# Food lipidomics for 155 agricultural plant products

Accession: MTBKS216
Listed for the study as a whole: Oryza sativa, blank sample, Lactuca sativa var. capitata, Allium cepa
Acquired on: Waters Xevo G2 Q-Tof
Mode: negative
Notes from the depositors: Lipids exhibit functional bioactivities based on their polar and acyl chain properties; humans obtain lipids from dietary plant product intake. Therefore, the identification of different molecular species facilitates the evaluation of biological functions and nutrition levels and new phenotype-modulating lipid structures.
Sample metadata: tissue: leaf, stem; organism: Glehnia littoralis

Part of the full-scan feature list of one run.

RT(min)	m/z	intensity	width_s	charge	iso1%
2.95	827.500	2.8e2	3	-	-
2.96	805.501	3.5e2	2	-	-
2.96	806.500	3.0e2	4	-	-
2.96	200.860	2.2e2	2	-	-
2.96	787.511	5.3e2	2	-	-
2.96	868.503	4.7e2	2	-	-
2.96	903.473	3.2e2	3	-	-
2.96	297.872	3.0e2	3	-	-
2.96	843.499	2.6e2	2	-	-
2.97	825.487	7.5e2	4	1	70
2.97	853.505	7.4e2	1	-	-
2.97	322.717	5.4e2	3	-	-
2.97	144.923	2.6e2	4	-	-
2.97	838.531	2.0e2	2	-	-
2.97	949.496	4.0e2	2	-	-
2.97	324.705	3.2e2	1	-	-
2.97	840.541	4.0e2	1	-	-
2.98	144.880	6.4e2	1	-	-
2.98	255.822	6.2e2	4	-	-
2.98	134.895	2.8e2	2	-	-
2.98	427.374	2.4e2	2	-	-
2.98	148.049	2.3e2	3	-	-
2.98	162.840	3.6e2	2	-	-
2.99	789.521	5.1e2	1	-	-
2.99	160.841	4.1e2	8	-	-
2.99	281.248	6.4e2	3	-	-
3.00	145.052	3.1e2	2	-	-
3.00	949.510	2.1e2	1	-	-
3.00	121.043	5.3e2	2	-	-
3.00	191.016	3.5e2	2	-	-
3.00	101.932	3.5e2	3	-	-
3.00	144.884	3.0e2	2	-	-
3.01	299.198	4.9e2	2	-	-
3.01	697.459	3.1e2	2	-	-
3.01	199.802	7.1e2	4	-	-
3.02	320.713	4.5e2	2	-	-
3.02	255.822	4.4e2	3	-	-
3.02	200.862	2.3e2	3	-	-
3.02	257.819	8.1e2	3	-	-
3.02	123.053	4.5e2	1	-	-
3.02	162.838	2.4e2	4	-	-
3.03	141.023	2.1e2	3	-	-
3.03	757.466	3.2e2	3	-	-
3.03	136.052	2.6e2	2	-	-
3.03	975.594	3.8e2	5	-	-
3.04	261.892	4.7e2	3	-	-
3.04	930.591	3.5e2	2	-	-
3.05	991.576	3.2e2	4	-	-
3.05	144.926	2.1e2	3	-	-
3.05	945.576	4.4e2	1	-	-
3.05	992.592	3.1e2	3	-	-
3.05	164.833	2.7e2	2	-	-
3.05	840.552	2.3e2	2	-	-
3.06	116.927	3.2e2	2	-	-
3.06	160.840	2.9e2	4	-	-
3.06	948.619	1.9e2	1	-	-
3.06	123.055	3.6e2	4	-	-
3.06	101.938	3.0e2	3	-	-
3.06	976.593	2.1e2	2	-	-
3.06	107.025	2.8e2	2	-	-
3.06	299.868	2.2e2	3	-	-
3.07	199.804	8.2e2	4	-	-
3.07	255.822	4.2e2	5	-	-
3.07	144.921	3.1e2	2	-	-
3.07	959.473	2.3e2	5	-	-
3.08	824.550	5.9e2	3	-	-
3.09	956.519	4.6e2	5	-	-
3.10	195.809	8.4e2	4	-	-
3.10	963.580	3.1e2	3	-	-
3.10	958.478	2.5e2	3	-	-
3.10	978.489	2.5e2	2	-	-
3.11	930.604	3.7e2	3	-	-
3.11	1040.528	2.4e2	4	-	-
3.11	263.895	3.4e2	4	-	-
3.11	805.532	2.9e2	4	-	-
3.12	811.472	6.6e2	3	-	-
3.12	949.514	1.9e2	2	-	-
3.13	671.459	5.3e2	2	-	-
3.13	142.878	4.5e2	3	-	-
3.14	841.539	5.3e2	2	-	-
3.14	771.486	4.3e2	2	-	-
3.14	853.539	2.2e2	3	-	-
3.14	827.488	4.5e2	2	1	73
3.14	320.715	4.0e2	4	-	-
3.14	825.497	4.2e2	2	-	-
3.14	829.511	3.2e2	3	-	-
3.14	144.924	2.7e2	4	-	-
3.15	111.011	2.0e2	1	-	-
3.15	109.039	6.9e2	3	-	-
3.15	191.020	4.3e2	3	-	-
3.15	107.028	3.2e2	1	-	-
3.15	261.892	2.5e2	2	-	-
3.15	812.485	2.0e2	2	-	-
3.16	610.402	7.6e2	1	-	-
3.16	770.492	7.4e2	2	-	-
3.16	838.519	6.0e2	1	-	-
3.17	611.394	7.6e2	1	-	-
3.17	106.042	3.1e2	3	-	-
3.17	121.040	2.2e2	2	-	-
3.17	318.717	1.8e2	3	-	-
